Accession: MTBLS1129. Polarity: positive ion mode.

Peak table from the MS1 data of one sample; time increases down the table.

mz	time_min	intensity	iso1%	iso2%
243.184	2.33	3.2e4	30	-
539.231	2.33	1.4e4	26	-
205.097	2.34	7.2e4	10	-
170.060	2.34	6.4e4	11	-
159.092	2.34	4.2e4	-	-
143.074	2.34	4.0e4	-	-
188.318	2.34	3.8e4	-	-
117.057	2.34	3.6e4	-	-
132.081	2.34	3.4e4	11	-
115.054	2.34	3.2e4	-	-
227.078	2.34	2.7e4	-	-
289.049	2.34	2.2e4	17	-
130.065	2.34	2.0e4	-	-
142.065	2.34	2.0e4	-	-
442.993	2.34	1.7e4	50	-
438.586	2.34	1.3e4	81	-
243.044	2.34	1.1e4	-	-
306.039	2.34	1.0e4	-	-
160.075	2.34	9.7e3	-	-
631.819	2.34	9.5e3	41	-
622.327	2.34	4.2e4	-	-
622.075	2.34	3.1e4	91	-
498.064	2.34	2.1e4	-	-
497.863	2.34	1.7e4	-	-
498.265	2.34	1.6e4	-	-
622.826	2.34	1.5e4	-	-
443.243	2.34	1.5e4	-	-
261.143	2.34	1.4e4	-	-
389.200	2.34	9.8e3	-	-
505.654	2.34	8.8e3	-	-
414.906	2.35	3.5e4	63	-
590.317	2.35	2.5e4	74	-
414.911	2.35	3.3e4	66	-
422.147	2.36	3.6e4	38	-
805.337	2.36	3.2e4	38	13
281.772	2.36	1.1e4	-	-
324.138	2.37	9.7e3	-	-
368.128	2.37	8.6e3	-	-
734.300	2.37	5.2e4	28	10
386.630	2.37	4.5e4	35	-
